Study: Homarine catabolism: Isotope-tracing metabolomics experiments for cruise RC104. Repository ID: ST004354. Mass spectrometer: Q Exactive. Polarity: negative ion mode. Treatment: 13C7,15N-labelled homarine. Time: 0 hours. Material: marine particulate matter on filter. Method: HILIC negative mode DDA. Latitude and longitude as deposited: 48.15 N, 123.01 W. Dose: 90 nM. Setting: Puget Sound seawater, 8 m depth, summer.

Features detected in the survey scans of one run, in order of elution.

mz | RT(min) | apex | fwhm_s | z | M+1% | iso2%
212.1222 | 3.94 | 1.4e4 | 8 | - | - | -
174.0776 | 3.94 | 1.4e4 | 8 | - | - | -
61.0167 | 3.98 | 5.7e4 | 8 | - | - | -
172.0618 | 3.98 | 2.2e4 | 13 | - | - | -
135.0551 | 3.98 | 1.8e4 | 19 | - | - | -
138.0297 | 3.98 | 1.5e4 | 50 | - | - | -
134.8637 | 4.01 | 1.5e4 | 92 | - | - | -
108.0384 | 4.01 | 1.2e4 | 25 | - | - | -
96.9835 | 4.02 | 2.3e4 | 40 | - | - | -
61.0361 | 4.04 | 3.7e4 | 8 | - | - | -
141.0003 | 4.09 | 5.9e4 | 12 | - | - | -
114.0184 | 4.09 | 3.1e4 | 9 | - | - | -
107.0489 | 4.11 | 1.2e4 | 15 | - | - | -
128.0341 | 4.13 | 1.1e4 | 5 | - | - | -
337.3304 | 4.16 | 1.3e4 | 17 | - | - | -
115.0056 | 4.16 | 1.2e4 | 22 | - | - | -
112.9702 | 4.18 | 1.5e4 | 22 | - | - | -
63.9912 | 4.18 | 1.5e4 | 12 | - | - | -
143.0338 | 4.18 | 1.2e4 | 26 | - | - | -
133.0507 | 4.20 | 7.5e4 | 8 | - | - | -
147.0665 | 4.20 | 3.9e4 | 14 | - | - | -
173.0824 | 4.20 | 2.7e4 | 27 | - | - | -
108.0190 | 4.20 | 2.6e4 | 22 | - | - | -
123.0187 | 4.20 | 1.8e4 | 27 | - | - | -
139.0501 | 4.20 | 1.4e4 | 47 | - | - | -
170.9957 | 4.20 | 1.2e4 | 30 | - | - | -
131.0351 | 4.23 | 5.7e4 | 18 | - | - | -
159.0665 | 4.23 | 3.5e4 | 9 | - | - | -
144.0556 | 4.23 | 2.8e4 | 14 | - | - | -
122.0711 | 4.23 | 1.4e4 | 26 | - | - | -
162.0775 | 4.23 | 1.2e4 | 37 | - | - | -
265.1572 | 4.25 | 1.8e4 | 13 | - | - | -
61.0205 | 4.25 | 1.6e4 | 6 | - | - | -
107.0431 | 4.26 | 7.8e4 | 18 | - | - | -
65.0132 | 4.26 | 7.5e4 | 13 | - | - | -
68.0129 | 4.26 | 6.7e4 | 13 | - | - | -
95.0237 | 4.26 | 4.6e4 | 13 | - | - | -
138.0661 | 4.26 | 4.4e4 | 33 | - | - | -
125.0344 | 4.26 | 4.0e4 | 9 | - | - | -
212.1315 | 4.26 | 4.0e4 | 62 | - | - | -
122.0235 | 4.26 | 3.0e4 | 35 | - | - | -
76.9867 | 4.26 | 2.5e4 | 8 | - | - | -
66.0084 | 4.26 | 2.4e4 | 62 | - | - | -
96.0077 | 4.26 | 2.4e4 | 12 | - | - | -
67.0288 | 4.26 | 1.7e4 | 16 | - | - | -
135.0301 | 4.26 | 1.2e4 | 10 | - | - | -
84.0190 | 4.26 | 1.2e4 | 34 | - | - | -
112.0504 | 4.26 | 1.1e4 | 16 | - | - | -
65.9972 | 4.29 | 3.7e4 | 27 | - | - | -
61.0363 | 4.29 | 2.8e4 | 10 | - | - | -
98.0347 | 4.29 | 1.7e4 | 31 | - | - | -
202.0726 | 4.29 | 1.4e4 | 13 | - | - | -
77.9683 | 4.29 | 1.3e4 | 83 | - | - | -
141.0002 | 4.31 | 7.5e4 | 29 | - | - | -
61.0168 | 4.31 | 5.9e4 | 9 | - | - | -
61.0025 | 4.31 | 1.9e4 | 51 | - | - | -
160.9533 | 4.31 | 1.7e4 | 30 | - | - | -
212.1165 | 4.31 | 1.4e4 | 19 | - | - | -
212.2365 | 4.31 | 1.4e4 | 5 | - | - | -
235.9532 | 4.31 | 1.2e4 | 13 | - | - | -
157.0860 | 4.31 | 1.2e4 | 44 | - | - | -
133.0591 | 4.31 | 1.2e4 | 17 | - | - | -
161.0458 | 4.31 | 1.2e4 | 10 | - | - | -
212.0173 | 4.33 | 4.2e4 | 11 | - | - | -
159.0666 | 4.33 | 2.3e4 | 8 | - | - | -
84.0271 | 4.33 | 1.6e4 | 29 | - | - | -
127.0501 | 4.33 | 1.3e4 | 43 | - | - | -
164.0818 | 4.33 | 1.2e4 | 27 | - | - | -
228.0694 | 4.35 | 2.0e4 | 75 | - | - | -
160.9715 | 4.35 | 1.6e4 | 25 | - | - | -
250.0362 | 4.35 | 1.3e4 | 35 | - | - | -
61.0361 | 4.38 | 3.8e4 | 19 | - | - | -
159.0288 | 4.38 | 1.6e4 | 43 | - | - | -
61.0031 | 4.38 | 1.4e4 | 58 | - | - | -
149.0597 | 4.38 | 1.4e4 | 56 | - | - | -
217.1186 | 4.38 | 1.3e4 | 13 | - | - | -
135.0347 | 4.38 | 1.2e4 | 13 | - | - | -
61.0169 | 4.40 | 5.4e4 | 10 | - | - | -
103.0388 | 4.40 | 2.0e4 | 48 | - | - | -
212.3620 | 4.40 | 1.7e4 | 25 | - | - | -
211.9117 | 4.42 | 3.2e4 | 13 | - | - | -
244.0394 | 4.42 | 2.1e4 | 22 | - | - | -
112.9843 | 4.42 | 1.2e4 | 9 | - | - | -
61.0256 | 4.44 | 1.8e4 | 91 | - | - | -
93.0445 | 4.44 | 1.7e4 | 6 | - | - | -
157.1223 | 4.46 | 4.7e4 | 289 | - | - | -
63.9912 | 4.46 | 1.2e4 | 16 | - | - | -
96.9761 | 4.48 | 7.4e4 | 248 | - | - | -
95.9748 | 4.48 | 4.0e4 | 91 | - | - | -
212.0186 | 4.48 | 2.5e4 | 5 | - | - | -
160.9483 | 4.48 | 1.9e4 | 27 | - | - | -
169.9279 | 4.48 | 1.2e4 | 44 | - | - | -
121.0507 | 4.50 | 8.6e4 | 8 | - | - | -
130.0398 | 4.50 | 8.1e4 | 6 | - | - | -
131.0351 | 4.50 | 7.8e4 | 5 | - | - | -
133.0508 | 4.50 | 7.8e4 | 6 | - | - | -
134.0348 | 4.50 | 7.1e4 | 13 | - | - | -
118.0398 | 4.50 | 6.1e4 | 9 | - | - | -
157.0509 | 4.50 | 5.9e4 | 9 | - | - | -
186.0776 | 4.50 | 5.4e4 | 5 | - | - | -
